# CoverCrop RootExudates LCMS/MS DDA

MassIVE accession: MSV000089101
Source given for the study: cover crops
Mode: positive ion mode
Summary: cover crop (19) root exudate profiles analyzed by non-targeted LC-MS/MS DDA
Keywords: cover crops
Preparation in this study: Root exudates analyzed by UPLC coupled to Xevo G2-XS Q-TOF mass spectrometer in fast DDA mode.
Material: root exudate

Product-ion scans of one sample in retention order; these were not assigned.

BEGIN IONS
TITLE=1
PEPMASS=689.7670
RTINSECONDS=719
97.0656 5
133.0856 5
186.1223 4
257.0928 4
275.2195 4
287.2119 5
338.2117 5
393.3215 5
448.2117 5
461.3107 4
463.3115 11
469.2921 7
564.3939 4
577.3623 5
610.2701 5
672.3804 6
673.4539 6
689.7690 100
END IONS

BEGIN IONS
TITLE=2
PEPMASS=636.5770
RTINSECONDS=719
95.0920 2
117.0980 1
215.0775 2
230.0892 1
252.1387 1
283.2639 100
284.2655 9
284.2788 7
297.2874 1
309.2785 59
309.2931 21
310.2843 6
311.3079 1
354.3419 1
379.2583 1
589.3811 1
END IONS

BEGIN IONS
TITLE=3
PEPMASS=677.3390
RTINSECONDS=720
196.9124 96
243.1416 100
283.2200 77
323.1054 73
367.1874 77
383.1717 85
383.3191 81
387.0695 81
453.1122 77
455.2891 73
505.2773 81
511.1003 92
551.3309 92
594.6341 77
611.2330 69
673.6892 88
END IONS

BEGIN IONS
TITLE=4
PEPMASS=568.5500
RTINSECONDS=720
89.0602 32
131.0698 21
283.2629 36
284.2611 41
284.2746 26
284.2902 40
286.1099 21
312.3246 65
340.3607 56
371.2372 22
377.3206 23
447.3002 25
448.2846 25
477.9921 21
527.9894 25
551.4370 46
557.7302 50
568.5507 100
END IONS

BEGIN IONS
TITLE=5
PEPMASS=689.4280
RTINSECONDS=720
133.0986 35
155.0906 19
157.0967 23
352.2355 25
383.2169 25
387.6719 58
412.0903 22
509.1687 38
526.4392 18
540.2416 32
564.3797 22
565.7128 51
627.5013 23
661.4257 19
672.4227 50
673.4824 19
678.0272 23
689.4315 100
END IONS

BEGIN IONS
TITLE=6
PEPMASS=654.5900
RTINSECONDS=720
122.9403 11
188.9550 12
200.1352 14
205.0363 13
269.2490 41
270.2529 14
283.2656 100
297.2820 88
298.2843 16
311.2941 14
311.3069 53
326.3608 13
436.3582 13
443.4056 12
595.2581 11
612.3726 12
614.9910 39
632.0566 14
END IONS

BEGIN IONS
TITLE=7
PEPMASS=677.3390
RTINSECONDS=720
195.1387 35
210.1116 35
249.2391 100
280.2912 36
343.8061 38
366.3579 44
381.3487 40
383.3257 64
393.2798 38
450.0980 44
555.1302 36
600.3713 36
614.6276 44
615.4814 44
620.4288 36
660.4823 35
665.3746 42
675.4608 42
END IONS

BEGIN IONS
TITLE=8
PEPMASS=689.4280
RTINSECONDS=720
85.0648 10
147.1051 12
250.1753 8
349.2805 8
383.2297 13
386.1115 20
486.3033 8
550.3095 13
561.5267 8
562.4541 13
603.3080 9
605.2468 8
643.4306 9
649.2036 18
662.3696 8
666.8751 12
671.5235 13
689.4307 100
END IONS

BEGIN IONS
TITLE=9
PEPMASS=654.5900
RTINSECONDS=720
89.0620 20
269.2432 26
269.2546 18
270.2627 18
283.2732 76
284.2632 16
297.2827 100
311.3048 30
396.2573 27
412.1880 17
464.1413 19
493.1423 17
560.3220 17
609.2054 21
613.3576 17
617.4808 17
620.0416 20
636.3934 27
END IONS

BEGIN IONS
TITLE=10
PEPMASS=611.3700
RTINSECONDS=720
261.1536 45
283.2678 89
284.2664 100
287.1568 45
355.0718 40
385.2467 47
409.9242 43
435.1443 68
460.0103 62
461.9007 40
464.7880 57
489.9478 87
493.3983 57
522.5718 47
531.3867 43
544.8489 60
565.4053 87
593.2842 43
END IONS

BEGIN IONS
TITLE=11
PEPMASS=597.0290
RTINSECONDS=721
127.0772 28
133.0920 23
160.0162 22
245.0972 38
267.2604 28
315.1017 26
319.2251 27
336.9344 23
367.1942 24
395.2868 24
456.7812 83
491.1115 26
505.7162 35
512.1308 23
549.3591 57
569.3058 28
570.3165 26
597.0331 100
END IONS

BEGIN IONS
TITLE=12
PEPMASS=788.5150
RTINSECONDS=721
115.1044 4
123.9389 5
173.1606 11
231.2085 5
233.1804 5
413.1628 7
435.8686 5
501.1496 5
511.1625 5
607.0523 6
609.0557 5
617.4910 6
619.5383 5
639.0882 5
665.4698 7
688.9443 5
727.1216 5
788.5169 100
END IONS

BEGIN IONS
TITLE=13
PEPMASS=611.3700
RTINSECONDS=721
220.0351 40
224.1774 54
273.1807 40
390.2265 42
397.1555 40
419.3445 40
444.2183 48
508.5441 40
509.5492 40
521.5824 40
524.4877 40
529.0012 100
536.5765 42
536.5948 48
565.3666 42
566.3723 76
570.0137 44
571.0823 42
END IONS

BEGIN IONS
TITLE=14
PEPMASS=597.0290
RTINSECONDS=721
113.1356 41
147.1019 78
156.1320 43
173.0434 61
226.9568 41
269.9588 47
310.0764 41
328.3192 53
330.1705 43
369.1574 39
371.2288 57
385.1585 45
396.8948 41
411.3821 43
427.2259 59
516.1849 100
519.4520 45
557.1837 41
END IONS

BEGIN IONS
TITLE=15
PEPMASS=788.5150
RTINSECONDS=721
129.0960 3
173.1410 4
173.1564 5
184.0653 3
184.0807 4
245.1268 4
289.2257 3
339.1830 5
401.3022 5
429.2746 5
441.1640 3
527.8728 4
586.6758 4
633.5843 4
667.3084 5
740.4434 4
767.8416 5
788.5186 100
END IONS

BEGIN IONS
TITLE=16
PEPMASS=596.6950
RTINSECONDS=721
101.0724 69
156.0425 37
182.9268 41
253.1127 61
264.0978 86
282.0405 37
301.1358 43
322.1729 51
343.1905 43
349.3106 45
367.2013 100
421.1270 51
455.2139 41
481.2488 61
484.0252 47
547.4279 61
555.2014 39
566.4206 59
END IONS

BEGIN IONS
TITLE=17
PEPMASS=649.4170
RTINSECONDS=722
89.0714 12
164.9241 5
305.1063 5
306.0991 6
321.2189 7
329.0946 6
335.1973 6
338.7854 5
381.4642 5
448.2021 5
455.3134 6
507.4683 6
527.0518 6
565.1520 24
604.3141 7
631.5185 6
637.3191 6
649.4210 100
END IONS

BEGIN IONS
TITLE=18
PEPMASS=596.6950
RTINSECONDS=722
126.9745 33
141.0548 18
213.1302 24
250.9040 17
267.1212 16
275.1033 29
339.2346 16
367.2111 33
370.0403 18
383.1656 20
479.2578 22
489.3123 41
511.2753 20
514.2958 19
515.0109 16
550.3798 20
579.9719 27
596.7026 100
END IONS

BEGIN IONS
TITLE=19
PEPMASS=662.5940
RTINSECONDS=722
69.0026 2
95.0868 2
133.1050 3
149.0258 2
214.8468 2
237.2334 2
281.2571 2
283.2757 2
309.2804 100
310.2747 4
310.2863 11
354.3311 2
367.1932 4
452.1788 2
489.4131 2
490.2822 2
578.0106 2
640.3264 3
END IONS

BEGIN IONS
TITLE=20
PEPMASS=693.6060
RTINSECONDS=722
101.0654 13
109.1069 20
200.9551 8
228.2292 9
298.0311 8
309.2642 10
310.2830 36
310.3038 14
397.3366 23
397.3562 11
398.3503 10
409.1776 8
487.1102 10
544.4177 11
654.8499 11
670.8850 8
680.4729 18
693.6022 100
END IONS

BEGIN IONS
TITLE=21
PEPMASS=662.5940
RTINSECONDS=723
95.0490 1
235.2168 1
279.1653 1
293.1870 1
301.1979 2
303.0619 1
309.2798 100
310.2850 22
354.3466 1
391.1238 1
438.7121 1
477.3159 1
506.1878 1
571.3737 1
580.4323 3
583.8768 2
609.7551 1
653.0679 2
END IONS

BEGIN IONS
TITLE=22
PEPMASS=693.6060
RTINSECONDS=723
133.0904 20
227.1423 19
309.2765 40
310.2824 18
310.2938 22
311.2958 41
349.1924 23
369.2697 18
397.3323 20
397.3526 27
411.3952 18
520.8417 68
540.9912 26
547.3987 22
619.4355 25
646.6602 18
676.6473 26
693.5959 100
END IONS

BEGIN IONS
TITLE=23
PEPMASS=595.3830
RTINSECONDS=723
59.0481 42
89.0681 47
103.0281 40
281.0624 74
288.6895 42
319.1890 60
339.1482 37
345.2554 37
359.2038 40
380.1943 42
437.3004 96
495.3300 47
495.3615 68
515.4777 68
527.3563 44
543.8253 46
555.3474 39
568.9280 100
END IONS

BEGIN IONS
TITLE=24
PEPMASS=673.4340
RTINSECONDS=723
103.0637 91
117.0877 40
133.0921 100
183.1099 85
224.9507 57
238.2113 40
265.1564 40
298.8712 49
365.9064 45
373.2331 40
386.2497 58
401.2231 42
420.3157 42
421.3087 57
459.2938 51
464.2442 45
482.8052 45
601.3881 91
END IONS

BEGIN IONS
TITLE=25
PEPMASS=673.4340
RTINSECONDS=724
81.0369 62
101.1003 36
137.0967 34
205.1126 62
261.0739 62
301.0757 57
327.2092 61
343.0227 54
419.3275 67
444.3056 36
503.3376 54
516.8804 48
518.2919 48
538.3347 41
567.1041 38
636.4785 41
651.9272 64
673.4368 100
END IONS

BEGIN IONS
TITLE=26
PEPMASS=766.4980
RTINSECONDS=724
311.1425 3
447.1305 3
479.3801 3
517.3873 3
522.4530 4
582.8014 3
598.3905 3
643.3674 3
730.6528 16
750.2906 3
766.5057 100
END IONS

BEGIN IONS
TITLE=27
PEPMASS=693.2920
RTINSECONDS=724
148.0763 21
172.1155 19
221.1406 20
226.1568 24
283.2532 25
309.2847 100
310.2833 29
311.3017 34
312.2956 22
329.0341 24
339.0512 26
365.2046 45
432.1769 20
526.2510 23
616.3367 22
664.4365 29
674.7496 26
675.6251 53
END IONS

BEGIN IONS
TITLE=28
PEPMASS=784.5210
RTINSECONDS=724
59.0536 46
115.0742 48
200.1465 100
207.0595 59
375.0930 46
464.1864 48
554.2769 54
578.1626 39
593.2746 39
630.3040 72
651.3626 39
662.9844 43
712.2266 48
744.4104 63
750.1807 41
768.3388 41
END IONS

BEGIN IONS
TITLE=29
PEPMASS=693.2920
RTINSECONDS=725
123.0436 79
130.0546 50
140.0646 48
283.2328 60
291.2616 48
302.2576 60
309.2863 100
310.2787 50
310.2951 69
437.1931 98
453.1100 50
501.4150 60
550.1586 64
569.5797 57
586.9096 48
593.2012 45
601.0309 45
676.4490 48
END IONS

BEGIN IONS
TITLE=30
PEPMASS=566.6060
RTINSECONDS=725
84.0587 100
116.0294 42
151.0657 32
158.9593 32
207.0656 42
212.1727 35
243.0285 42
268.2812 38
269.2759 33
276.7138 37
293.0503 37
317.2362 33
323.0648 35
367.1915 53
383.7356 35
395.2145 35
424.9385 38
444.2036 33
END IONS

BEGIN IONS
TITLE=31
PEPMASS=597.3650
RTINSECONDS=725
109.1007 40
200.9546 40
211.0958 57
225.1446 47
284.0854 38
310.8701 40
327.7058 45
366.0537 58
367.1972 100
370.2173 38
418.9896 75
420.3398 40
476.4103 64
508.3521 62
537.2722 38
554.8620 40
557.2064 47
579.8654 49
END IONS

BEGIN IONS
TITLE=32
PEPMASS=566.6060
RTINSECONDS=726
89.0578 8
111.0461 7
165.0889 6
277.1800 7
313.0885 6
366.9893 15
371.1640 6
385.9227 14
397.2528 6
409.2365 6
421.2409 6
432.3706 6
435.2297 8
438.1983 7
487.3768 17
526.9848 9
532.5027 6
566.6117 100
END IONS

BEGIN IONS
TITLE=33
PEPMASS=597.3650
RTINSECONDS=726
95.0510 100
107.9644 67
125.0924 67
171.0627 67
193.1281 80
245.1160 70
260.1207 87
297.2338 80
314.0676 73
319.2077 70
319.9070 83
381.3427 77
398.2411 80
413.3146 73
553.2982 70
570.2996 80
580.4356 73
585.5509 77
END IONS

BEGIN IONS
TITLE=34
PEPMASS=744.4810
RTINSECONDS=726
129.1029 5
203.1523 6
263.0382 5
282.2452 5
304.1635 7
347.1854 5
394.9821 6
406.1292 6
574.3955 5
575.0081 6
596.7148 8
601.3265 5
626.8705 4
630.2335 6
667.2659 12
689.3345 8
704.9343 4
744.4856 100
END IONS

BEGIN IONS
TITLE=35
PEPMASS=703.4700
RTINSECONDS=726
120.0838 56
133.0881 50
145.1154 51
199.1513 62
223.0980 67
272.9535 89
308.2945 62
355.0826 67
389.2542 60
396.0257 53
419.3015 47
420.9144 58
429.2153 62
546.3447 62
582.9100 51
589.4713 49
674.9315 100
686.6776 71
END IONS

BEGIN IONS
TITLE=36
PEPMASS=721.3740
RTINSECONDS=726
59.0488 30
89.0597 35
225.1126 38
234.1428 33
303.1844 40
326.1575 33
358.3313 70
394.7378 48
421.9628 55
446.2558 50
450.9771 68
494.7362 100
573.8524 37
591.9434 42
636.8581 50
665.1512 80
674.9887 77
680.4218 32
END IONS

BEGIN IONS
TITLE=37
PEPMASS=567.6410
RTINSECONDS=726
87.0400 60
107.0539 64
200.2006 36
301.2679 38
303.2218 36
305.2578 53
329.1908 38
353.0166 55
371.2463 56
386.1200 38
424.3090 100
440.7768 47
451.2243 100
477.4389 91
497.2888 51
507.5479 78
523.3721 40
528.1442 44
END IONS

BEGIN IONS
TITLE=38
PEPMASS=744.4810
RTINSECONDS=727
173.0977 3
191.1247 3
243.9435 3
297.0416 3
311.1525 4
398.1778 4
448.2049 3
482.4009 9
484.9448 3
511.7533 3
545.3766 3
551.5155 3
576.3847 3
592.1514 3
678.3528 6
717.4915 3
723.7413 3
744.4850 100
END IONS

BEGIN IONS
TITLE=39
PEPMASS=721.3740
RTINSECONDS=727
132.1095 8
223.1445 5
255.3144 7
267.0753 5
276.1785 5
301.0744 7
312.0400 5
358.3799 4
419.0774 5
430.1956 6
448.2172 8
458.0255 7
589.3891 5
678.9451 6
694.0556 4
703.6389 5
708.4373 6
721.3821 100
END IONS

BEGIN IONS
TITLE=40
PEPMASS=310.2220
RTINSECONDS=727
69.0759 56
71.0828 61
81.0752 94
85.1013 56
98.0940 53
123.1247 61
129.0912 50
165.1304 100
172.9558 56
224.1607 94
228.1000 72
251.0897 75
254.0971 67
264.0944 53
267.1187 58
269.1272 83
277.1516 75
293.2070 53
END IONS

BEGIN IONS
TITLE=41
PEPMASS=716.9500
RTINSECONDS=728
255.2408 6
280.8948 3
327.4035 4
399.2156 9
409.1759 6
518.0717 9
531.2152 4
539.6700 5
564.1053 4
570.8917 4
576.5001 4
591.2244 5
611.3917 4
674.9293 4
679.4547 6
701.7542 6
702.2217 4
716.9557 100
END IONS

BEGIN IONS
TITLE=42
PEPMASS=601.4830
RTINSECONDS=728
108.9473 77
185.1539 71
201.1325 40
215.1413 40
225.8837 44
257.2518 46
264.1559 46
264.1725 81
325.3387 46
362.3353 56
374.3161 42
416.0984 100
416.2647 42
504.3607 48
534.3078 42
534.3864 42
570.3746 63
589.3876 42
END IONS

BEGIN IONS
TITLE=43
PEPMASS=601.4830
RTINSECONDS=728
96.0851 51
141.0182 94
147.1082 75
155.1046 64
186.1241 60
198.8252 47
238.2221 57
243.1661 49
263.0526 45
264.1653 100
264.1742 70
288.1606 45
345.1947 55
401.0604 53
412.0796 49
416.2489 53
543.1097 75
584.5410 98
END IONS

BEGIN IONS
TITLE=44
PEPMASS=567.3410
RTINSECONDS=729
157.1086 53
161.1252 21
165.9286 21
170.9973 29
199.1798 33
209.1199 23
214.9860 21
261.0962 22
277.1754 22
285.1353 22
329.1322 21
347.2240 29
469.2647 100
477.2586 37
487.3790 35
497.7422 29
548.3557 22
550.7045 26
END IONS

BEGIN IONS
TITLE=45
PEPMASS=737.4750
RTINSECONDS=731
294.9436 38
306.9278 35
376.8069 67
448.7039 46
458.2699 48
470.3622 35
501.9657 60
588.7781 35
594.8917 40
694.5789 35
695.4465 46
699.7074 35
709.4583 100
719.0994 38
720.6459 40
728.7972 50
END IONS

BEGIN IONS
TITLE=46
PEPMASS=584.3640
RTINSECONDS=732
196.0792 9
197.1835 9
457.3314 9
518.3862 12
537.9332 10
548.6036 42
548.6253 100
549.6101 13
549.6229 38
END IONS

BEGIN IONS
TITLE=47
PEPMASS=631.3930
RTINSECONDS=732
203.1095 6
255.1476 7
256.9684 8
330.2879 12
342.1790 6
386.0529 6
409.2054 10
458.9560 8
461.3081 14
462.3050 6
473.2808 9
503.3317 6
547.2557 7
567.9572 10
580.1312 6
592.3858 12
597.0273 6
631.3979 100
END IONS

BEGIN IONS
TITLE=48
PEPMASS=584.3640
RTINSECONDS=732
133.0912 26
352.0818 11
397.2943 20
448.8201 30
451.7318 13
457.3302 33
529.9045 19
543.2431 11
548.6129 100
549.6085 37
549.6296 17
END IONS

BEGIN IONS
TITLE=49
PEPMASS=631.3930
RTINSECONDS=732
80.9479 52
83.0504 34
160.1325 32
164.9292 31
178.1210 34
217.0863 44
344.8816 29
385.7715 31
396.2565 29
397.2094 100
398.2439 31
416.3639 40
441.2541 35
461.3055 37
462.3002 39
545.0802 31
562.3787 81
586.4811 58
END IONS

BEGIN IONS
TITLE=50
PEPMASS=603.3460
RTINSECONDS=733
64.9855 100
166.0874 29
212.1345 25
239.8564 25
259.1547 23
266.8520 25
271.1206 23
294.1746 24
296.9270 30
303.9255 24
369.3627 30
377.0483 44
377.1767 39
391.8439 43
503.3059 30
521.9210 24
555.3553 29
560.9720 54
END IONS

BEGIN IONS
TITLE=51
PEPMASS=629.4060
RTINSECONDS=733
115.1182 43
133.0820 43
133.1016 37
178.1141 57
232.1078 100
258.1599 39
271.1771 69
301.1755 84
347.2185 37
372.8592 41
385.2366 51
437.2673 45
446.8054 71
462.3011 51
499.0785 75
529.3978 39
545.0742 47
617.2516 53
END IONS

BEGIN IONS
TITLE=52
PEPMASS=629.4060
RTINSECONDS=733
103.0809 86
164.1130 66
178.1081 50
198.8708 55
233.9424 100
273.6944 55
299.1830 57
301.0113 61
311.2901 50
381.2310 55
410.2668 80
425.1178 55
458.3278 66
481.8109 84
524.0093 59
557.3051 50
613.3851 55
629.4030 58
END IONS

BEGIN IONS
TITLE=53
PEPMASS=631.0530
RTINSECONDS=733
115.0802 41
123.1196 100
127.0794 43
217.2050 84
218.9307 45
232.9787 43
262.0342 43
262.1484 46
291.0610 32
368.3197 50
416.8012 48
480.7399 32
547.2692 50
596.3983 32
620.1700 70
625.9886 68
END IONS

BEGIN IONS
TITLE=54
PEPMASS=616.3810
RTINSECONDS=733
69.0683 34
94.0655 48
111.0786 36
150.0875 59
177.1234 59
186.1222 72
187.0724 36
203.0628 45
226.0199 100
237.0789 36
266.1733 40
286.8550 34
339.2214 55
444.9464 88
448.1570 38
545.8427 38
549.3775 38
581.2751 41
END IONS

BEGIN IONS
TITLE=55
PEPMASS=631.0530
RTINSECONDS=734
183.1466 90
300.1259 62
349.0848 60
410.8704 52
430.3136 70
488.2522 50
503.8747 50
525.3649 100
529.2365 52
549.8499 52
564.3837 47
564.7147 47
590.2175 97
590.3811 52
591.1752 52
595.4263 65
603.3353 52
603.5046 75
END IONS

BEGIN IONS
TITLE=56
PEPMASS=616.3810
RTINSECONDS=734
89.0607 34
133.0891 38
184.1943 28
203.1661 80
279.1385 37
305.1948 28
321.8649 28
348.1190 47
394.9627 100
415.3099 28
425.7771 47
439.1248 42
475.3005 30
535.0228 32
583.8987 35
587.3748 52
598.3678 79
599.3069 47
END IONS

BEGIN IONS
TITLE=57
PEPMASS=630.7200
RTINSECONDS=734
93.0638 31
145.1021 35
151.1217 49
208.8924 24
221.1112 24
235.1912 31
243.1351 27
262.8424 25
269.0349 25
298.2134 31
323.1388 100
330.2086 25
445.9802 27
460.3681 29
505.5090 27
576.0762 32
577.3659 24
END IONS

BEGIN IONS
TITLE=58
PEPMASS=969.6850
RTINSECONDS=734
427.7678 65
472.5063 49
475.1147 51
585.1678 57
675.8851 65
690.6034 57
743.4882 76
924.6444 100
END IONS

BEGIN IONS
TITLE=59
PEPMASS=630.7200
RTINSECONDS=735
198.1080 22
250.1804 8
258.1490 7
275.1399 8
281.8461 9
322.1577 13
373.1899 10
374.2048 11
470.2891 10
483.8867 7
484.4451 7
589.2949 10
589.5529 7
590.2609 7
590.4744 21
591.3083 8
600.4917 7
630.7223 100
END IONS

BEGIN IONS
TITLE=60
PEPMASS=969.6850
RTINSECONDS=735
238.9675 5
269.2650 12
617.8052 5
664.9760 6
787.2723 7
793.5856 7
844.3723 10
887.9945 5
933.4638 5
969.6825 100
END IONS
